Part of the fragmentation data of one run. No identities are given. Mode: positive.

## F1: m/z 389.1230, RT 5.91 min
Mz 81.0711 | abundance 9
Mz 104.0597 | abundance 7
Mz 159.0047 | abundance 9
Mz 159.0421 | abundance 8
Mz 199.1479 | abundance 7
Mz 225.0522 | abundance 7
Mz 263.1842 | abundance 7
Mz 273.0343 | abundance 7
Mz 282.0475 | abundance 14
Mz 291.1057 | abundance 7
Mz 325.0732 | abundance 7
Mz 331.0794 | abundance 35
Mz 341.0590 | abundance 9
Mz 351.1148 | abundance 7
Mz 356.0958 | abundance 12
Mz 359.0740 | abundance 15
Mz 374.1022 | abundance 17
Mz 389.1267 | abundance 100

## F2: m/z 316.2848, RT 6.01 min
Mz 81.0681 | abundance 6
Mz 95.0845 | abundance 7
Mz 149.0588 | abundance 100
Mz 204.9398 | abundance 9
Mz 250.0136 | abundance 3
Mz 254.2471 | abundance 5
Mz 269.1370 | abundance 4
Mz 270.9113 | abundance 6
Mz 280.2644 | abundance 9
Mz 281.2670 | abundance 4
Mz 282.2660 | abundance 4
Mz 285.0549 | abundance 4
Mz 286.0746 | abundance 6
Mz 294.9585 | abundance 6
Mz 298.2193 | abundance 4
Mz 298.2711 | abundance 8
Mz 305.1313 | abundance 6
Mz 316.2872 | abundance 96

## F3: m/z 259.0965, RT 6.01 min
Mz 171.0831 | abundance 4
Mz 187.0366 | abundance 3
Mz 189.0533 | abundance 5
Mz 201.0569 | abundance 8
Mz 203.0758 | abundance 4
Mz 205.0505 | abundance 5
Mz 206.0479 | abundance 3
Mz 217.0464 | abundance 11
Mz 217.0800 | abundance 4
Mz 226.0379 | abundance 5
Mz 227.0726 | abundance 12
Mz 228.0637 | abundance 5
Mz 229.0515 | abundance 16
Mz 236.0084 | abundance 5
Mz 243.0964 | abundance 6
Mz 244.0645 | abundance 4
Mz 245.0701 | abundance 5
Mz 259.0984 | abundance 100

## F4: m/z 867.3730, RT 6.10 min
Mz 82.9469 | abundance 3
Mz 139.0237 | abundance 3
Mz 157.0480 | abundance 3
Mz 229.0721 | abundance 6
Mz 294.9252 | abundance 4
Mz 312.9874 | abundance 3
Mz 394.1410 | abundance 3
Mz 453.0849 | abundance 5
Mz 453.1667 | abundance 100
Mz 453.2241 | abundance 4
Mz 453.4884 | abundance 3
Mz 454.1751 | abundance 23
Mz 455.1725 | abundance 13
Mz 456.1647 | abundance 5
Mz 457.1622 | abundance 3
Mz 677.1548 | abundance 4
Mz 772.8882 | abundance 3
Mz 795.4139 | abundance 5

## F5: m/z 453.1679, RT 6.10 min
Mz 198.1120 | abundance 4
Mz 198.9962 | abundance 3
Mz 207.0605 | abundance 8
Mz 209.9539 | abundance 7
Mz 239.1513 | abundance 5
Mz 248.1205 | abundance 5
Mz 329.1723 | abundance 7
Mz 335.0267 | abundance 6
Mz 376.1942 | abundance 6
Mz 388.9841 | abundance 7
Mz 406.9364 | abundance 7
Mz 411.8486 | abundance 5
Mz 414.8234 | abundance 7
Mz 453.1705 | abundance 100

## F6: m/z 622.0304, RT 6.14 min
Mz 80.9481 | abundance 7
Mz 127.0407 | abundance 5
Mz 139.0405 | abundance 5
Mz 176.8736 | abundance 5
Mz 229.0703 | abundance 6
Mz 245.9363 | abundance 6
Mz 287.9459 | abundance 12
Mz 311.9430 | abundance 5
Mz 314.9482 | abundance 8
Mz 350.9434 | abundance 6
Mz 353.0252 | abundance 5
Mz 393.9719 | abundance 13
Mz 477.9966 | abundance 7
Mz 490.8155 | abundance 6
Mz 496.5893 | abundance 9
Mz 513.0643 | abundance 5
Mz 542.1382 | abundance 7
Mz 622.0276 | abundance 100

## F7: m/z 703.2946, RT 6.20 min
Mz 484.1790 | abundance 4
Mz 497.1728 | abundance 7
Mz 498.1830 | abundance 8
Mz 531.1843 | abundance 5
Mz 555.1870 | abundance 5
Mz 629.2307 | abundance 4
Mz 631.2407 | abundance 7
Mz 632.2428 | abundance 4
Mz 657.2629 | abundance 5
Mz 659.2277 | abundance 4
Mz 659.2709 | abundance 5
Mz 660.2400 | abundance 5
Mz 674.2585 | abundance 7
Mz 699.3412 | abundance 6
Mz 700.3621 | abundance 10
Mz 701.3265 | abundance 3
Mz 701.3675 | abundance 8
Mz 703.2997 | abundance 100

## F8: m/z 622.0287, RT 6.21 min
Mz 193.0059 | abundance 6
Mz 245.9318 | abundance 4
Mz 246.0087 | abundance 6
Mz 246.9290 | abundance 11
Mz 250.9132 | abundance 7
Mz 279.0208 | abundance 4
Mz 292.9385 | abundance 5
Mz 305.2127 | abundance 5
Mz 329.9624 | abundance 4
Mz 337.1158 | abundance 4
Mz 373.9896 | abundance 5
Mz 415.9727 | abundance 7
Mz 455.9904 | abundance 6
Mz 520.0686 | abundance 4
Mz 534.2534 | abundance 5
Mz 539.9917 | abundance 9
Mz 558.0104 | abundance 7
Mz 622.0300 | abundance 100

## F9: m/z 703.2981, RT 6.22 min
Mz 470.1546 | abundance 3
Mz 484.1789 | abundance 3
Mz 497.1864 | abundance 7
Mz 498.1967 | abundance 4
Mz 515.1940 | abundance 3
Mz 537.3051 | abundance 8
Mz 538.3030 | abundance 5
Mz 629.2238 | abundance 4
Mz 630.2189 | abundance 3
Mz 657.2586 | abundance 10
Mz 658.2695 | abundance 6
Mz 659.2652 | abundance 4
Mz 660.2633 | abundance 3
Mz 685.2798 | abundance 5
Mz 699.3583 | abundance 28
Mz 700.3616 | abundance 48
Mz 701.3647 | abundance 17
Mz 703.2997 | abundance 100

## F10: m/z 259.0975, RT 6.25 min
Mz 104.1078 | abundance 5
Mz 149.0575 | abundance 5
Mz 177.0633 | abundance 4
Mz 189.0550 | abundance 5
Mz 197.0939 | abundance 4
Mz 199.0220 | abundance 4
Mz 200.0610 | abundance 4
Mz 201.0524 | abundance 8
Mz 205.0611 | abundance 4
Mz 213.0596 | abundance 14
Mz 216.0430 | abundance 5
Mz 217.0485 | abundance 12
Mz 220.1353 | abundance 5
Mz 227.0561 | abundance 5
Mz 229.0143 | abundance 5
Mz 229.0522 | abundance 29
Mz 231.0524 | abundance 5
Mz 259.0987 | abundance 100

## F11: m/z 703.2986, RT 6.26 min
Mz 496.1737 | abundance 4
Mz 497.1846 | abundance 13
Mz 498.1791 | abundance 7
Mz 538.3130 | abundance 3
Mz 557.1998 | abundance 4
Mz 558.1887 | abundance 4
Mz 574.2054 | abundance 3
Mz 630.2313 | abundance 5
Mz 657.2535 | abundance 12
Mz 658.2666 | abundance 16
Mz 659.2601 | abundance 13
Mz 660.2241 | abundance 3
Mz 660.2783 | abundance 4
Mz 685.2739 | abundance 3
Mz 685.3071 | abundance 4
Mz 699.3618 | abundance 16
Mz 700.3545 | abundance 21
Mz 703.2983 | abundance 100

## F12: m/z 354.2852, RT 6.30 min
Mz 103.0745 | abundance 100
Mz 119.0715 | abundance 11
Mz 175.1070 | abundance 8
Mz 175.1330 | abundance 95
Mz 176.1272 | abundance 9
Mz 192.9377 | abundance 14
Mz 219.0170 | abundance 8
Mz 248.9210 | abundance 8
Mz 276.9074 | abundance 13
Mz 286.8902 | abundance 15
Mz 288.9172 | abundance 7
Mz 296.2967 | abundance 11
Mz 302.8701 | abundance 9
Mz 307.2401 | abundance 14
Mz 313.0321 | abundance 9
Mz 320.0726 | abundance 19
Mz 348.9581 | abundance 13
Mz 349.0673 | abundance 27

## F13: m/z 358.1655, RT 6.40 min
Mz 79.0563 | abundance 7
Mz 163.0718 | abundance 13
Mz 175.1329 | abundance 8
Mz 200.9702 | abundance 11
Mz 219.0522 | abundance 7
Mz 248.1692 | abundance 7
Mz 272.0969 | abundance 7
Mz 273.0895 | abundance 11
Mz 277.1465 | abundance 20
Mz 285.0634 | abundance 7
Mz 288.9169 | abundance 10
Mz 289.1667 | abundance 8
Mz 305.0385 | abundance 13
Mz 312.0817 | abundance 9
Mz 326.0731 | abundance 12
Mz 331.9976 | abundance 9
Mz 338.9719 | abundance 8
Mz 358.1678 | abundance 100

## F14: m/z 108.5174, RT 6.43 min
Mz 86.9879 | abundance 23
Mz 87.0038 | abundance 100
Mz 96.0100 | abundance 40

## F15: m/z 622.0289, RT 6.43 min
Mz 101.0784 | abundance 8
Mz 152.9644 | abundance 5
Mz 173.0908 | abundance 5
Mz 245.9345 | abundance 6
Mz 288.9201 | abundance 5
Mz 302.0639 | abundance 6
Mz 306.9428 | abundance 6
Mz 331.9486 | abundance 5
Mz 365.1367 | abundance 6
Mz 374.9479 | abundance 5
Mz 393.9650 | abundance 9
Mz 413.9746 | abundance 6
Mz 455.9984 | abundance 5
Mz 475.9973 | abundance 16
Mz 477.9919 | abundance 10
Mz 558.0123 | abundance 10
Mz 595.0955 | abundance 6
Mz 622.0267 | abundance 100

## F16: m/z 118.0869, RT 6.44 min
Mz 88.0224 | abundance 9
Mz 118.0885 | abundance 100

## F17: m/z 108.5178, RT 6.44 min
Mz 87.0002 | abundance 10
Mz 89.5041 | abundance 10
Mz 97.5142 | abundance 22
Mz 98.2788 | abundance 5
Mz 98.5133 | abundance 100
Mz 108.5141 | abundance 13

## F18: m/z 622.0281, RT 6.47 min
Mz 170.9671 | abundance 6
Mz 183.0506 | abundance 7
Mz 185.0128 | abundance 8
Mz 240.8806 | abundance 7
Mz 243.9478 | abundance 8
Mz 247.9290 | abundance 6
Mz 265.9423 | abundance 7
Mz 270.9417 | abundance 5
Mz 280.8912 | abundance 6
Mz 303.0486 | abundance 6
Mz 311.9644 | abundance 7
Mz 352.8902 | abundance 7
Mz 393.9737 | abundance 6
Mz 534.7004 | abundance 7
Mz 540.0026 | abundance 10
Mz 556.7419 | abundance 7
Mz 585.2620 | abundance 6
Mz 622.0295 | abundance 100

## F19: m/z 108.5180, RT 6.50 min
Mz 87.0044 | abundance 71
Mz 96.0088 | abundance 100
Mz 105.0173 | abundance 29

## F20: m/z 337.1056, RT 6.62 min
Mz 140.0669 | abundance 6
Mz 190.0548 | abundance 5
Mz 198.8609 | abundance 4
Mz 292.9745 | abundance 10
Mz 310.0745 | abundance 5
Mz 337.1013 | abundance 100

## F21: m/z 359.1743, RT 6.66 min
Mz 131.0003 | abundance 5
Mz 149.0138 | abundance 15
Mz 156.0365 | abundance 41
Mz 158.9993 | abundance 10
Mz 162.0353 | abundance 6
Mz 163.0814 | abundance 5
Mz 165.0426 | abundance 6
Mz 182.0351 | abundance 5
Mz 191.0271 | abundance 7
Mz 217.1477 | abundance 5
Mz 237.1860 | abundance 5
Mz 278.1577 | abundance 8
Mz 279.0320 | abundance 8
Mz 299.1576 | abundance 5
Mz 311.0678 | abundance 7
Mz 337.2011 | abundance 6
Mz 350.1705 | abundance 5
Mz 359.1754 | abundance 100

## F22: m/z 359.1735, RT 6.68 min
Mz 90.9779 | abundance 9
Mz 95.0923 | abundance 9
Mz 131.0067 | abundance 18
Mz 132.0510 | abundance 9
Mz 156.0366 | abundance 29
Mz 158.9979 | abundance 11
Mz 159.1220 | abundance 8
Mz 177.0097 | abundance 15
Mz 220.9746 | abundance 10
Mz 239.0578 | abundance 10
Mz 278.1384 | abundance 15
Mz 279.0201 | abundance 9
Mz 306.0999 | abundance 8
Mz 321.0620 | abundance 9
Mz 326.1560 | abundance 9
Mz 337.2110 | abundance 16
Mz 353.1695 | abundance 10
Mz 359.1754 | abundance 100

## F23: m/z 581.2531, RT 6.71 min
Mz 203.1764 | abundance 4
Mz 209.0837 | abundance 9
Mz 232.9240 | abundance 5
Mz 280.9626 | abundance 4
Mz 326.3122 | abundance 4
Mz 337.1008 | abundance 4
Mz 355.1430 | abundance 4
Mz 374.2092 | abundance 4
Mz 382.2224 | abundance 5
Mz 395.1631 | abundance 14
Mz 399.0639 | abundance 5
Mz 427.9038 | abundance 4
Mz 466.7946 | abundance 4
Mz 479.0412 | abundance 6
Mz 540.0926 | abundance 4
Mz 569.3817 | abundance 4
Mz 578.3099 | abundance 5
Mz 581.2571 | abundance 100

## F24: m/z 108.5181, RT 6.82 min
Mz 87.0046 | abundance 48
Mz 95.9946 | abundance 14
Mz 96.5180 | abundance 14
Mz 98.5123 | abundance 100
Mz 108.5196 | abundance 22

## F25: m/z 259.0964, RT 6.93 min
Mz 133.0652 | abundance 4
Mz 175.0322 | abundance 3
Mz 180.9527 | abundance 3
Mz 200.0451 | abundance 4
Mz 201.0443 | abundance 4
Mz 202.0867 | abundance 4
Mz 203.0374 | abundance 3
Mz 205.0257 | abundance 3
Mz 207.0584 | abundance 4
Mz 210.0697 | abundance 5
Mz 211.0415 | abundance 8
Mz 217.1545 | abundance 4
Mz 226.0506 | abundance 4
Mz 227.0510 | abundance 3
Mz 229.0496 | abundance 24
Mz 241.1558 | abundance 4
Mz 244.0787 | abundance 3
Mz 259.0985 | abundance 100

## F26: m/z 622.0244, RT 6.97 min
Mz 263.9579 | abundance 8
Mz 292.9251 | abundance 9
Mz 301.0057 | abundance 6
Mz 301.0762 | abundance 9
Mz 310.1569 | abundance 5
Mz 331.9425 | abundance 6
Mz 342.8305 | abundance 5
Mz 389.1202 | abundance 6
Mz 393.9788 | abundance 10
Mz 475.9836 | abundance 6
Mz 539.9842 | abundance 14
Mz 558.0147 | abundance 5
Mz 559.7664 | abundance 6
Mz 576.9174 | abundance 6
Mz 599.5381 | abundance 6
Mz 601.2693 | abundance 6
Mz 602.7365 | abundance 8
Mz 622.0291 | abundance 100

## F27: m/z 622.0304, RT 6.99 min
Mz 229.9207 | abundance 4
Mz 233.0208 | abundance 5
Mz 244.9243 | abundance 5
Mz 245.9351 | abundance 7
Mz 256.0082 | abundance 4
Mz 308.8698 | abundance 5
Mz 328.8744 | abundance 5
Mz 346.8612 | abundance 5
Mz 354.9435 | abundance 6
Mz 356.0959 | abundance 5
Mz 366.6926 | abundance 5
Mz 408.8857 | abundance 4
Mz 442.8437 | abundance 5
Mz 539.1463 | abundance 5
Mz 540.0045 | abundance 16
Mz 544.7009 | abundance 6
Mz 548.2672 | abundance 5
Mz 622.0311 | abundance 100

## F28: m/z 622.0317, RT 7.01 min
Mz 173.0335 | abundance 8
Mz 213.0009 | abundance 6
Mz 243.9419 | abundance 14
Mz 245.9383 | abundance 5
Mz 247.9384 | abundance 5
Mz 248.9879 | abundance 6
Mz 285.9514 | abundance 6
Mz 285.9950 | abundance 4
Mz 289.9524 | abundance 5
Mz 454.5199 | abundance 7
Mz 456.9874 | abundance 5
Mz 477.9912 | abundance 6
Mz 537.3176 | abundance 5
Mz 540.0001 | abundance 6
Mz 558.0253 | abundance 7
Mz 565.9357 | abundance 5
Mz 619.2502 | abundance 7
Mz 622.0286 | abundance 100

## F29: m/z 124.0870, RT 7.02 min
Mz 83.0853 | abundance 7
Mz 84.9605 | abundance 12
Mz 124.0891 | abundance 100

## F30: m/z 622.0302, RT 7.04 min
Mz 131.9562 | abundance 7
Mz 153.1025 | abundance 5
Mz 227.9220 | abundance 7
Mz 246.9241 | abundance 5
Mz 269.9403 | abundance 5
Mz 271.0605 | abundance 4
Mz 289.9413 | abundance 4
Mz 310.9984 | abundance 7
Mz 337.1011 | abundance 5
Mz 337.2064 | abundance 5
Mz 345.9129 | abundance 6
Mz 363.1599 | abundance 5
Mz 393.9715 | abundance 10
Mz 477.9902 | abundance 11
Mz 540.0053 | abundance 8
Mz 558.0172 | abundance 6
Mz 604.5547 | abundance 5
Mz 622.0301 | abundance 100

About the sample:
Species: Citrus sinensis
Instrument: maXis 4G
Preparation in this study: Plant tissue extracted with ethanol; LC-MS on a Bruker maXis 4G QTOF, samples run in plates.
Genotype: rootstock: Swingle
Strain: Valencia
Health: Sick
Material: Budwood
Hlb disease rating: 4
Data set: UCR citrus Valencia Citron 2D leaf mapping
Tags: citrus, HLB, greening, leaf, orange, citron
